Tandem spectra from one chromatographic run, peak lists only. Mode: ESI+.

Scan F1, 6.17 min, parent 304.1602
[
81.0696:723
93.0698:599
95.0849:866
105.0695:377
107.0848:999
109.1026:584
119.0850:588
133.1026:475
135.1169:631
149.1320:377
201.1603:514
208.0315:364
210.0070:347
226.0358:614
228.0166:550
275.1374:655
284.1478:458
293.1474:321
]

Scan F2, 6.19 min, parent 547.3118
[
321.2607:61
339.2689:235
340.2722:42
461.7815:40
492.3109:999
493.3143:355
494.3196:65
510.3207:120
520.2875:206
520.7899:137
521.2917:56
529.2920:161
529.7950:160
530.3004:45
532.3035:259
533.3114:92
538.3001:87
538.8048:70
]

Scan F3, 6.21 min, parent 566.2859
[
81.0712:36
492.3105:37
566.2809:999
]

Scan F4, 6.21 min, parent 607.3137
[
293.1417:62
540.3118:68
548.2733:124
566.2791:359
567.2789:117
568.2753:67
584.2890:999
585.2966:397
585.7500:112
586.3143:91
602.3002:262
604.3104:63
]

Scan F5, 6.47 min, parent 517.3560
[
104.1057:286
146.9810:204
308.0009:58
313.2771:66
314.2841:53
337.1367:53
415.2338:61
437.1534:53
459.2468:999
460.2518:110
480.8528:52
515.3353:90
517.3515:314
]

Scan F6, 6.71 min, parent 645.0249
[
173.0774:61
177.9440:63
195.9573:81
213.9699:58
521.2692:192
522.2603:102
539.2720:762
540.2783:351
557.2841:999
558.2800:246
559.2656:83
559.2958:89
562.2874:49
563.2759:59
575.2976:66
580.2857:83
598.3066:173
621.3115:66
]

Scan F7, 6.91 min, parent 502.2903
[
84.9599:26
397.2419:294
398.2460:64
415.2526:568
416.1937:26
416.2574:149
433.2640:659
434.2694:178
435.2653:31
451.2729:999
452.2773:260
453.2714:44
469.2837:50
499.3412:33
500.3411:25
]

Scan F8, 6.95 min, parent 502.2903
[
397.2431:278
398.2435:63
415.2511:481
416.2568:118
417.2572:27
433.2616:635
434.2697:162
435.2678:60
451.2736:999
452.2763:330
453.2756:34
454.2861:24
469.2838:47
]

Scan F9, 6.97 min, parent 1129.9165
[
155.0709:31
205.1963:35
323.2727:26
341.2854:115
359.2220:23
359.2951:999
360.3006:146
361.2972:45
473.1995:26
717.5870:24
735.6083:46
753.6006:85
754.6033:28
]

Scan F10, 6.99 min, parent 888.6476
[
323.2714:30
341.2862:65
342.2876:20
494.3266:999
495.3300:372
496.3302:96
512.3373:587
513.3374:215
514.3456:28
]

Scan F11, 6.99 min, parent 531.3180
[
109.1013:51
318.1692:57
323.2707:119
341.2843:150
342.2868:55
433.2587:53
483.2456:63
494.3264:999
495.3300:340
496.3366:86
512.3372:68
513.3021:141
513.8078:211
516.3097:109
522.3035:180
522.8043:149
529.2993:88
529.3517:59
]

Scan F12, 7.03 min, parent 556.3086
[
121.1031:23
353.9793:27
408.1728:34
417.1083:24
512.3133:177
513.3087:47
539.3192:23
556.3003:999
]

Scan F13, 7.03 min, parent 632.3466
[
210.9249:41
532.2757:51
550.2838:351
551.2833:144
551.3736:49
568.2983:735
569.2954:229
570.2944:133
586.3060:999
587.3095:344
588.3099:91
]

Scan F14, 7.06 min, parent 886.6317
[
155.0644:28
341.2863:53
342.2847:69
477.2023:28
478.2239:38
494.3252:999
495.2754:29
495.3275:316
496.3292:90
510.3247:86
511.3254:46
512.3345:441
513.3432:111
514.3534:52
811.5475:41
846.6166:31
]

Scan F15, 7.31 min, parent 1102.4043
[
155.0672:53
191.0938:44
481.3680:171
482.3644:89
644.0105:999
645.0115:127
]

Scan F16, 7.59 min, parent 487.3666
[
319.1912:35
359.2173:41
485.3187:56
487.3607:999
]

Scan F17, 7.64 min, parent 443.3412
[
165.0912:533
189.1624:405
261.1339:493
276.0287:398
338.2080:979
341.2040:999
]

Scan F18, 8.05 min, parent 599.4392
[
319.1949:299
320.1987:136
325.2134:43
337.2050:999
338.2097:170
339.2087:62
355.2178:175
356.2177:92
]

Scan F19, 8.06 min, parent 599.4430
[
319.1919:255
320.1974:95
321.2063:69
337.2051:999
338.2090:181
341.1943:41
355.2104:64
539.2657:28
]

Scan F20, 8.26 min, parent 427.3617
[
69.0708:77
131.0860:101
137.0957:77
149.0949:131
163.1100:186
164.1128:94
165.0911:999
166.0948:92
175.1154:72
177.0914:132
189.0916:94
191.1056:104
201.1243:72
203.1090:138
203.1442:67
204.1118:67
205.1237:140
206.1213:93
]

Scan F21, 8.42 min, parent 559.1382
[
144.9465:662
225.0649:946
226.9506:883
227.0431:736
300.0594:610
301.0579:610
301.2085:683
324.8108:683
355.0739:641
357.0665:999
424.2101:673
557.4466:652
]

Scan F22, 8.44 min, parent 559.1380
[
158.9622:12
225.0366:20
225.0558:20
227.0432:37
285.0102:24
301.0569:27
301.2079:13
325.1734:13
357.0715:28
372.1122:13
559.1300:999
]

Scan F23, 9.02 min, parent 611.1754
[
73.0464:102
149.0430:146
223.0650:409
224.0621:100
225.0424:161
281.0498:112
285.0088:440
299.0622:235
300.0603:138
355.0694:999
356.0683:403
357.0693:299
359.0293:107
360.0361:119
361.0254:134
371.1010:299
372.1006:102
373.0885:113
]

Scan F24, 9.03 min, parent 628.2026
[
73.0456:158
167.0565:151
223.0625:710
225.0523:169
226.0441:196
281.0507:255
285.0113:423
286.0083:182
299.0637:539
300.0631:180
331.1042:238
341.0192:220
355.0678:999
356.0699:597
357.0646:161
359.0281:453
371.0987:250
625.0464:185
]

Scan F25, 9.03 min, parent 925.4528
[
465.2086:53
925.4421:999
]

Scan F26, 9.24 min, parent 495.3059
[
184.8893:41
274.1113:39
285.0873:44
495.3001:999
]

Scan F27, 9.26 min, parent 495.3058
[
184.8869:67
242.8495:44
495.2996:999
]

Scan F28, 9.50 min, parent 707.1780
[
167.0541:16
184.8891:16
224.0615:19
282.0556:16
284.0575:12
299.0580:18
301.0629:11
343.0170:12
355.0706:24
356.0712:30
357.0674:25
358.0742:14
359.0263:28
361.0178:15
371.0981:11
431.0846:15
703.5480:14
707.1691:999
]

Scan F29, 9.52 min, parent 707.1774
[
80.9470:15
167.0528:10
223.0628:12
225.0592:15
227.0319:10
287.0105:15
299.0655:10
301.0602:12
355.0679:40
356.0654:27
357.0669:34
358.0638:10
361.0251:17
429.0918:12
430.0971:16
431.0843:18
432.0807:11
707.1693:999
]

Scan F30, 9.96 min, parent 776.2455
[
167.0531:124
223.0691:149
281.0502:164
285.0104:197
287.0063:152
297.0848:319
299.0614:213
300.0632:141
355.0678:999
356.0720:342
357.0785:147
359.0319:243
371.1007:530
372.1013:306
373.0946:100
429.0887:281
431.0819:103
445.1187:293
]

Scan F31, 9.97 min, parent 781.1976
[
223.0627:42
224.0661:27
225.0632:31
281.0526:23
299.0611:54
355.0679:125
356.0670:77
357.0654:85
359.0302:77
360.0284:27
361.0252:27
371.1031:29
372.1009:30
373.1031:24
429.0945:27
431.0818:38
445.1170:25
781.1878:999
]

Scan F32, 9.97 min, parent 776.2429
[
223.0624:396
224.0682:110
225.0451:168
281.0496:146
285.0126:137
299.0623:346
300.0653:132
355.0691:999
356.0718:362
357.0653:319
359.0275:230
360.0280:128
371.1004:456
372.0990:118
373.0999:167
429.0879:301
431.0905:154
445.1208:121
]

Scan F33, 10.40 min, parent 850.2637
[
223.0653:199
281.0537:135
285.0099:121
297.0816:226
298.0858:123
299.0610:290
355.0699:999
356.0689:422
357.0692:145
359.0295:313
371.1003:760
372.1019:278
373.1003:143
429.0891:483
430.0881:125
445.1183:254
446.1203:130
503.1081:155
]

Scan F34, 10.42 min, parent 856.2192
[
223.0616:154
224.0663:160
299.0678:225
300.0612:190
355.0699:653
356.0707:572
357.0688:784
358.0700:263
359.0291:181
371.1030:260
372.1016:318
373.0995:387
374.0974:154
429.0883:184
430.0887:141
431.0865:223
447.1191:148
856.2094:999
]

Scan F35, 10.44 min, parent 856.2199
[
223.0643:168
297.0793:93
299.0615:122
355.0711:551
356.0718:415
357.0677:442
358.0669:116
359.0288:93
360.0301:93
361.0257:136
371.0990:302
372.1046:186
373.0992:257
429.0836:105
431.0869:147
445.1243:117
447.1166:253
856.2074:999
]

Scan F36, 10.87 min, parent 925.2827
[
223.0620:244
281.0538:105
297.0801:262
299.0685:260
355.0703:999
356.0687:384
357.0661:339
359.0254:216
371.1006:999
372.0992:389
373.1035:313
429.0885:530
430.0871:306
445.1198:508
446.1213:189
503.1077:189
504.1009:105
519.1384:125
]

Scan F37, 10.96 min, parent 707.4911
[
223.0983:80
226.9451:61
274.9345:53
509.2067:62
639.4982:999
640.4998:273
641.4995:106
647.3743:55
705.3912:55
]

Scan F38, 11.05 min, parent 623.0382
[
83.0857:61
209.0789:58
269.9402:77
287.9468:108
329.9589:61
351.9551:111
391.9729:61
393.9720:270
413.9771:171
415.9724:74
455.9868:205
457.9883:111
475.9956:151
477.9878:385
540.0046:999
541.0183:124
558.0150:390
623.0297:876
]

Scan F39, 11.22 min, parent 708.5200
[
90.9745:56
175.0347:90
209.0761:55
226.9491:88
381.1845:71
495.2643:423
496.2744:86
497.2725:70
551.3271:662
552.3313:271
553.3403:63
607.3903:999
608.3936:314
663.4526:668
664.4569:481
665.4636:111
705.4957:58
705.8714:56
]

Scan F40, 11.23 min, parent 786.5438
[
122.0963:306
124.0863:999
125.0869:68
181.0900:58
216.9221:77
323.1460:49
394.7814:45
422.9635:56
495.2657:161
551.3334:204
607.3913:261
608.3909:103
663.4527:272
664.4650:205
665.4649:72
783.1632:57
]

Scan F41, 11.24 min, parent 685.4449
[
685.4366:999
]

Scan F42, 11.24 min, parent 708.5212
[
156.9853:30
216.9241:29
226.9575:34
439.1915:30
440.2123:34
494.2769:27
495.2653:410
496.2676:45
551.3262:666
552.3296:355
553.3384:72
607.3909:999
608.3878:356
609.3977:100
610.4079:37
663.4541:912
664.4602:361
665.4531:98
]

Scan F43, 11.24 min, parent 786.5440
[
80.9457:58
122.0943:579
124.0871:999
125.0893:74
158.9691:47
216.9189:80
242.8494:47
346.1114:46
495.2636:88
551.3293:182
552.3336:113
553.1603:49
594.0754:96
607.3925:362
608.3977:129
663.4585:406
664.4557:215
665.4761:127
]

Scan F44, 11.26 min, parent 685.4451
[
685.4365:999
]

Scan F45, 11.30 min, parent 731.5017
[
226.9519:59
509.1688:29
685.4451:59
686.4438:488
687.4397:999
688.4478:187
689.4512:34
727.4677:31
728.5034:28
]

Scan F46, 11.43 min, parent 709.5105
[
64.9755:49
123.0393:53
425.2124:50
495.2709:95
496.2831:45
551.3303:165
559.5090:53
607.3918:193
608.3956:116
609.3833:50
641.5090:999
642.5129:546
643.5165:111
644.5204:63
663.4434:118
664.4539:95
664.5059:57
707.4771:47
]

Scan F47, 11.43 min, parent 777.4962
[
90.9702:48
163.0701:62
216.9213:115
226.9523:104
252.1254:53
295.1458:66
397.9082:50
436.0120:47
445.1183:51
641.5120:999
642.5135:222
643.5167:95
733.9772:47
775.4677:87
]

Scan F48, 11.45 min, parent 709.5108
[
90.9744:32
226.9508:41
309.1626:30
327.2373:23
450.3040:25
496.2744:24
551.3299:55
553.3400:33
559.1248:26
607.3993:46
641.4419:40
641.5115:999
642.5144:552
643.5106:131
663.4509:47
664.4562:42
707.1793:35
707.3206:24
]

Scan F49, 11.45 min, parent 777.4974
[
156.9865:74
181.0820:54
200.9506:103
226.9554:57
267.1205:74
457.2873:67
639.4191:52
641.5116:999
642.5203:539
643.5092:91
]

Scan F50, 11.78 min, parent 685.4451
[
64.9773:360
123.0414:537
137.0606:411
191.0308:382
195.1019:371
216.9184:434
226.9528:999
227.9568:548
239.1327:406
243.9399:400
267.1187:360
271.0909:354
292.9608:348
311.1407:617
337.1666:365
370.1956:354
683.3693:440
683.4481:377
]

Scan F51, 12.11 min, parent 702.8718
[
90.9753:140
158.9640:154
159.9662:32
216.9274:62
226.9510:999
227.9488:57
233.1247:30
294.9388:74
362.8521:36
362.9245:183
430.9143:201
699.5928:29
699.7086:29
]

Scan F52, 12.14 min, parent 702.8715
[
90.9764:56
158.9646:137
226.9512:999
227.9541:47
294.9364:57
362.9255:224
430.9135:81
]

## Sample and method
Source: Homo sapiens
Instrument: maXis
Preparation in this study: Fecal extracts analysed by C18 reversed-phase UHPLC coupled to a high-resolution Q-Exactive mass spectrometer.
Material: feces
Clinical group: ulcerative colitis
Project: IBD Severity Part 2 Human Samples
Tags: Human, IBD, Fecal, Serum
Repository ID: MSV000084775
